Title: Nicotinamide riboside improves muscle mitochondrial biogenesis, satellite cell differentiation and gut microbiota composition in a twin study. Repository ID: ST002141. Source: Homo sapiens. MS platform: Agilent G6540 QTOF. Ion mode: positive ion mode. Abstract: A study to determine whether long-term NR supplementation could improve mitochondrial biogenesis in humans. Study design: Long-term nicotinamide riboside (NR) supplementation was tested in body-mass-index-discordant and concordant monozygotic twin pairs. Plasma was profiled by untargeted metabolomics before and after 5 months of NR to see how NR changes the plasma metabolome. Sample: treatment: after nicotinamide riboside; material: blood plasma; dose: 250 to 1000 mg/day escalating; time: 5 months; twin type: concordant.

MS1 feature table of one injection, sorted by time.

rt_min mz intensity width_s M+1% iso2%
2.07 297.241 3.8e2 4 - -
2.08 112.050 1.2e3 3 - -
2.08 961.626 5.8e2 3 - -
2.08 981.593 4.9e2 5 - -
2.08 484.398 4.0e2 3 - -
2.09 301.140 1.2e3 4 - -
2.09 248.094 1.1e3 4 - -
2.09 518.265 7.4e2 4 - -
2.09 223.216 5.0e2 19 - -
2.09 251.156 4.6e2 6 - -
2.09 280.238 4.3e2 7 - -
2.09 422.351 4.1e2 7 - -
2.09 339.289 3.8e2 4 - -
2.09 365.347 3.8e2 7 - -
2.10 147.076 6.0e2 5 - -
2.10 959.606 4.9e2 5 73 -
2.11 174.113 1.8e3 4 - -
2.11 276.196 1.1e3 38 - -
2.11 234.221 6.8e2 7 - -
2.11 158.963 4.0e2 5 - -
2.12 151.096 2.1e3 107 - -
2.12 126.066 1.2e3 4 - -
2.12 227.172 1.1e3 9 - -
2.12 224.130 6.8e2 12 - -
2.12 148.042 6.0e2 7 - -
2.12 247.105 5.5e2 5 - -
2.12 440.378 4.6e2 9 - -
2.12 454.370 3.9e2 4 - -
2.12 406.199 3.8e2 8 - -
2.13 350.326 2.2e3 110 - -
2.13 656.311 8.0e2 4 - -
2.13 272.233 5.3e2 28 - -
2.13 364.142 4.5e2 6 - -
2.13 462.319 4.4e2 5 - -
2.14 229.198 8.0e2 24 - -
2.14 782.566 6.2e2 13 - -
2.14 203.062 5.0e2 7 - -
2.14 408.331 4.9e2 8 - -
2.14 211.143 4.6e2 13 - -
2.15 274.168 4.7e2 7 - -
2.15 119.090 4.4e2 23 - -
2.16 955.577 1.9e3 4 54 25
2.16 522.258 1.3e3 5 39 -
2.16 129.102 1.1e3 3 - -
2.16 516.248 1.1e3 5 - -
2.16 166.073 1.0e3 3 - -
2.16 357.688 9.8e2 4 - -
2.16 347.315 6.4e2 7 - -
2.16 333.145 5.7e2 5 - -
2.16 314.181 5.7e2 3 - -
2.16 337.274 5.1e2 4 - -
2.16 422.343 4.4e2 7 - -
2.16 468.306 4.1e2 4 - -
2.16 196.147 4.1e2 5 - -
2.17 697.339 1.2e3 4 57 -
2.17 977.561 1.2e3 3 55 -
2.17 425.367 9.0e2 39 - -
2.17 358.094 6.8e2 4 - -
2.17 334.140 4.6e2 4 - -
2.17 256.173 4.2e2 11 - -
2.17 200.165 3.9e2 9 - -
2.18 244.191 1.3e3 60 - -
2.18 316.320 5.5e2 21 - -
2.18 391.284 5.5e2 23 - -
2.18 440.385 5.3e2 5 - -
2.18 567.179 5.3e2 3 - -
2.19 453.393 9.4e2 4 - -
2.19 931.575 7.8e2 4 47 -
2.19 359.124 7.7e2 16 - -
2.19 144.102 7.6e2 3 - -
2.19 195.150 4.7e2 9 - -
2.19 235.133 4.0e2 4 - -
2.20 168.122 6.7e2 21 - -
2.20 316.319 4.2e2 7 - -
2.21 245.187 1.8e3 7 - -
2.21 318.184 3.9e2 5 - -
2.22 702.536 6.1e2 15 - -
2.22 492.249 5.9e2 3 - -
2.22 436.284 5.7e2 4 - -
2.22 675.677 4.9e2 25 - -
2.22 710.206 4.6e2 49 - -
2.22 318.179 4.5e2 5 - -
2.22 601.471 4.0e2 22 - -
2.23 227.175 1.3e3 12 - -
2.23 239.149 9.6e2 17 - -
2.23 498.257 8.7e2 5 - -
2.23 409.371 8.1e2 5 - -
2.23 242.223 5.1e2 6 - -
2.23 224.074 4.1e2 4 - -
2.24 199.132 6.9e2 14 - -
2.24 193.144 5.7e2 12 - -
2.24 262.254 5.4e2 7 - -
2.24 158.069 4.9e2 9 - -
2.25 271.093 1.7e3 4 - -
2.25 159.065 5.4e2 4 - -
2.25 422.348 4.8e2 6 - -
2.25 213.197 4.6e2 4 - -
2.25 708.500 4.2e2 38 - -
2.25 300.204 4.0e2 9 - -
2.25 280.237 3.8e2 12 - -
2.26 385.352 5.9e2 4 - -
2.26 148.112 4.5e2 15 - -
2.27 680.336 5.4e2 4 - -
2.27 474.261 4.8e2 2 - -
2.27 585.471 4.5e2 10 - -
2.28 226.159 1.4e3 40 - -
2.28 452.278 1.0e3 5 - -
2.28 299.139 9.2e2 6 - -
2.28 454.373 6.1e2 7 - -
2.28 398.375 4.0e2 12 - -
2.28 472.373 3.8e2 4 - -
2.29 243.207 6.9e2 18 - -
2.30 363.308 8.7e2 9 - -
2.30 296.149 8.4e2 6 - -
2.30 150.127 3.9e2 4 - -
2.31 147.054 3.8e2 9 - -
2.32 466.297 8.3e2 4 - -
2.32 171.149 6.8e2 21 - -
2.32 124.039 5.1e2 2 - -
2.32 386.125 4.7e2 21 - -
2.32 170.129 4.4e2 11 - -
2.32 172.132 4.0e2 8 - -
2.32 206.191 3.8e2 6 - -
2.33 365.347 5.9e2 9 - -
2.33 302.198 5.4e2 7 - -
2.33 185.164 4.2e2 6 - -
2.33 316.319 4.0e2 7 - -
2.33 429.341 3.9e2 19 - -
2.33 153.137 3.9e2 11 - -
2.34 732.548 4.2e2 10 - -
2.35 483.408 1.4e3 102 - -
2.35 336.318 7.7e2 6 - -
2.35 498.405 4.3e2 5 - -
2.35 213.143 4.1e2 8 - -
2.36 199.130 8.3e2 17 - -
2.36 224.132 4.7e2 4 - -
2.37 521.272 6.5e2 4 - -
2.37 187.108 4.6e2 4 - -
2.38 198.159 5.2e2 5 - -
2.38 484.410 4.4e2 7 - -
2.38 344.226 4.1e2 5 - -
2.40 158.963 1.0e3 5 - -
2.40 388.259 5.5e2 4 - -
2.40 210.160 4.9e2 49 - -
2.40 155.117 4.2e2 21 - -
2.41 172.097 5.4e2 6 - -
2.42 469.393 8.6e2 45 - -
2.42 309.298 6.6e2 7 - -
2.42 316.322 5.9e2 10 - -
2.42 109.076 5.5e2 5 - -
2.42 155.081 4.3e2 4 - -
2.42 300.204 4.2e2 4 - -
2.43 440.381 6.7e2 12 - -
2.43 366.321 3.9e2 12 - -
2.44 242.223 7.3e2 6 - -
2.44 289.293 5.4e2 12 - -
2.44 146.119 5.2e2 7 - -
2.44 195.148 5.1e2 6 - -
2.44 141.103 4.9e2 9 - -
2.44 290.286 4.7e2 10 - -
2.44 131.160 4.5e2 7 - -
2.44 206.189 4.3e2 6 - -
2.45 391.341 5.6e2 14 - -
2.45 213.196 5.6e2 9 - -
2.45 515.414 3.9e2 15 - -
2.46 453.398 1.2e3 6 - -
2.46 381.345 5.1e2 5 - -
2.46 523.288 4.8e2 5 - -
2.47 385.349 6.3e2 9 - -
2.47 283.175 4.7e2 23 - -
2.48 285.297 8.3e2 29 - -
2.48 326.146 8.1e2 6 - -
2.48 158.068 4.9e2 4 - -
2.48 585.478 4.5e2 15 - -
2.48 498.399 3.8e2 6 - -
2.50 266.223 7.2e2 6 - -
2.50 309.299 5.4e2 4 - -
2.50 131.163 5.1e2 16 - -
2.50 347.314 4.5e2 15 - -
2.50 466.314 4.0e2 4 - -
2.51 158.117 7.7e2 5 - -
2.51 250.176 4.2e2 5 - -
2.52 227.175 1.4e3 43 - -
2.52 488.296 4.9e2 6 - -
2.52 145.076 4.8e2 5 - -
2.52 300.200 4.2e2 4 - -
2.52 430.295 3.8e2 7 - -
2.54 448.303 5.4e2 3 - -
2.54 538.536 5.2e2 34 - -
2.54 222.111 4.8e2 2 - -
2.54 224.176 3.9e2 6 - -
2.55 114.054 9.3e2 5 - -
2.55 255.098 5.8e2 4 - -
2.55 440.383 4.7e2 7 - -
2.55 162.127 4.4e2 20 - -
2.56 260.149 1.8e3 5 - -
2.56 428.384 7.6e2 43 39 -
2.56 277.081 4.7e2 5 - -
2.57 279.168 1.2e3 5 - -
2.57 391.283 6.7e2 6 - -
2.57 410.346 5.4e2 6 - -
2.58 337.142 1.1e3 10 - -
2.58 312.157 5.3e2 29 - -
2.58 288.089 4.5e2 10 - -
2.58 601.469 4.4e2 14 - -
2.58 120.101 4.0e2 6 - -
2.59 382.380 9.0e2 7 - -
2.59 386.123 6.7e2 6 - -
2.59 114.127 6.1e2 3 - -
2.59 566.572 4.3e2 9 - -
2.59 484.389 4.1e2 5 - -
2.60 122.081 1.3e3 12 - -
2.60 302.196 1.1e3 6 - -
2.60 259.014 1.1e3 6 - -
2.60 707.490 7.7e2 29 - -
2.60 142.097 5.8e2 25 - -
2.60 170.128 4.7e2 8 - -
2.60 178.088 4.2e2 8 - -
2.60 178.160 3.9e2 5 - -
2.60 208.133 3.8e2 3 - -
2.61 190.050 2.1e3 4 - -
2.61 330.098 4.4e2 7 - -
2.62 571.460 1.2e3 20 31 -
2.62 359.123 8.7e2 14 - -
2.62 156.112 6.1e2 13 - -
2.62 289.296 5.4e2 4 - -
2.62 172.134 4.9e2 4 - -
2.63 540.447 1.9e3 154 - -
2.63 282.279 9.7e2 6 - -
2.63 381.340 7.1e2 32 - -
2.63 372.273 5.4e2 12 - -
2.63 659.515 5.0e2 20 - -
2.63 133.077 3.7e2 9 - -
2.64 358.090 6.7e2 8 - -
2.64 347.311 6.2e2 3 - -
2.64 378.322 5.3e2 4 - -
2.65 406.330 5.1e2 5 - -
2.65 454.372 3.8e2 15 - -
2.66 231.084 1.3e3 5 - -
2.66 209.102 1.2e3 4 - -
2.66 336.312 9.1e2 7 - -
2.66 239.150 6.9e2 20 - -
2.66 195.147 5.0e2 5 - -
2.66 174.998 4.0e2 4 - -
2.67 157.170 6.1e2 13 - -
2.67 302.202 6.1e2 4 - -
2.67 760.583 5.9e2 23 - -
2.67 229.196 5.6e2 13 - -
2.67 146.116 5.5e2 6 - -
2.67 237.232 5.2e2 46 - -
2.67 498.414 5.0e2 5 - -
2.67 309.296 4.5e2 15 - -
2.68 226.129 5.3e2 4 - -
2.68 325.200 4.5e2 7 - -
2.68 341.132 3.9e2 9 - -
2.69 615.487 7.4e2 7 - -
2.69 299.140 7.0e2 7 - -
2.69 242.224 6.1e2 4 - -
2.69 119.089 5.9e2 5 - -
2.69 272.230 5.8e2 5 - -
2.69 189.122 5.6e2 4 - -
2.69 139.049 5.5e2 8 - -
2.70 351.329 8.6e2 13 - -
2.70 157.133 6.8e2 13 - -
2.70 440.378 4.7e2 7 - -
2.70 214.181 4.3e2 9 - -
2.70 406.202 3.8e2 16 - -
2.71 195.184 7.0e2 9 - -
2.71 262.253 6.5e2 44 - -
2.71 365.349 4.9e2 6 - -
2.72 276.195 1.1e3 32 - -
2.72 428.381 5.8e2 10 - -
2.72 256.173 4.9e2 7 - -
2.72 660.372 4.6e2 5 - -
2.73 192.102 6.5e2 7 - -
2.73 158.965 6.1e2 10 - -
2.73 274.016 5.9e2 7 - -
2.73 206.191 4.6e2 8 - -
2.73 410.348 4.2e2 6 - -
2.74 156.113 5.3e2 3 - -
2.74 682.360 4.8e2 6 54 -
2.74 422.347 4.3e2 10 - -
2.74 524.375 3.8e2 6 - -
2.75 453.342 5.6e2 4 - -
2.76 541.448 6.1e2 7 - -
2.76 170.130 4.9e2 5 - -
2.77 584.472 1.1e3 46 - -
2.77 425.367 7.6e2 9 - -
2.77 337.145 5.1e2 7 - -
2.77 265.116 4.1e2 10 - -
2.77 294.256 3.8e2 13 - -
2.78 226.160 1.3e3 35 - -
2.78 651.535 6.2e2 4 67 -
2.78 171.147 3.8e2 5 - -
2.79 318.192 1.5e3 4 - -
2.79 195.148 5.5e2 13 - -
2.79 115.086 3.9e2 23 - -
2.80 359.124 6.8e2 25 - -
2.80 181.134 6.2e2 10 - -
2.80 290.284 4.7e2 9 - -
2.80 185.164 3.8e2 4 - -
2.81 146.118 4.5e2 13 - -
2.81 228.231 4.0e2 3 - -
2.82 164.128 7.5e2 4 - -
2.82 887.564 6.5e2 5 62 -
2.82 931.529 4.9e2 8 - -
2.82 759.572 4.2e2 18 - -
2.82 266.174 4.0e2 3 - -
2.83 158.117 1.7e3 4 - -
2.83 664.457 1.2e3 106 - -
2.83 237.232 6.5e2 22 - -
2.83 522.355 4.7e2 5 - -
2.84 909.546 1.9e3 5 54 -
2.84 625.519 1.1e3 7 42 -
2.84 105.042 5.1e2 18 - -
2.84 316.320 4.9e2 21 - -
2.84 907.529 4.7e2 6 - -
2.84 300.201 4.4e2 15 - -
2.85 105.954 1.5e3 45 - -
2.85 167.074 6.6e2 4 - -
2.85 250.178 5.8e2 12 - -
2.85 319.285 4.7e2 27 - -
2.85 144.101 4.6e2 10 - -
2.85 136.051 4.0e2 10 - -
2.85 429.337 3.9e2 19 - -
2.86 114.055 9.2e2 18 - -
2.86 541.451 7.0e2 31 - -
2.87 322.285 9.9e2 16 - -
2.87 513.418 8.5e2 7 - -
2.87 226.180 7.3e2 16 - -
2.87 454.377 5.5e2 6 - -
2.87 363.313 5.5e2 11 - -
2.87 223.217 4.5e2 31 - -
2.87 224.128 4.5e2 9 - -
2.87 255.205 4.3e2 5 - -
2.87 408.179 4.3e2 9 - -
2.88 337.142 7.6e2 16 - -
2.88 256.175 4.3e2 7 - -
2.88 107.070 4.0e2 7 - -
2.88 354.335 3.8e2 4 - -
2.89 142.097 6.3e2 7 - -
2.89 364.309 5.5e2 5 - -
2.89 334.136 4.5e2 16 - -
2.90 114.063 9.0e2 5 - -
2.90 708.494 5.6e2 51 - -
2.90 623.500 5.4e2 6 - -
2.91 210.159 6.1e2 9 - -
2.91 243.136 5.1e2 8 - -
2.91 180.102 4.9e2 5 - -
2.91 195.149 4.6e2 4 - -
2.91 89.059 3.9e2 15 - -
2.92 251.156 5.2e2 9 - -
2.92 251.183 4.6e2 15 - -
2.93 337.146 6.3e2 5 - -
2.93 309.298 5.7e2 10 - -
2.93 688.519 5.0e2 48 - -
2.93 319.283 4.2e2 9 - -
2.94 336.314 9.2e2 17 36 -
2.94 166.086 7.8e2 8 - -
2.94 882.515 4.2e2 5 - -
2.94 859.530 4.1e2 5 - -
2.95 145.133 7.8e2 4 - -
2.95 675.674 4.2e2 10 - -
2.95 316.324 4.0e2 4 - -
2.96 599.503 1.8e3 5 44 -
2.96 272.233 6.9e2 27 - -
2.96 883.528 4.6e2 6 - -
2.96 322.281 4.4e2 7 - -
2.96 111.056 4.3e2 6 - -
2.96 629.548 3.9e2 7 - -
2.97 881.515 9.1e2 6 - -
2.97 203.064 7.8e2 14 - -
2.97 391.341 6.9e2 24 - -
2.97 386.123 4.3e2 15 - -
2.97 173.130 4.0e2 6 - -
2.97 111.091 3.9e2 5 - -
2.97 146.118 3.9e2 6 - -
2.98 440.356 4.0e2 6 - -
2.98 114.092 3.9e2 8 - -
2.99 243.207 5.9e2 37 - -
2.99 672.524 4.7e2 20 - -
2.99 208.169 3.8e2 6 - -
2.99 162.128 3.8e2 10 - -
3.00 243.209 4.2e2 7 - -
3.01 372.274 5.4e2 12 - -
3.02 231.171 8.0e2 6 - -
3.02 213.197 7.0e2 3 - -
3.02 330.097 5.3e2 6 - -
3.02 187.057 4.6e2 6 - -
3.03 384.347 1.8e3 28 - -
3.03 229.197 6.3e2 13 - -
3.05 242.220 4.6e2 10 - -
3.05 199.180 4.5e2 4 - -
3.06 395.358 1.1e3 7 - -
3.06 266.224 1.1e3 6 - -
3.06 628.500 7.9e2 18 - -
3.06 425.367 7.4e2 16 - -
3.06 601.514 6.6e2 7 - -
3.06 257.222 5.7e2 43 - -
3.06 155.117 5.4e2 20 - -
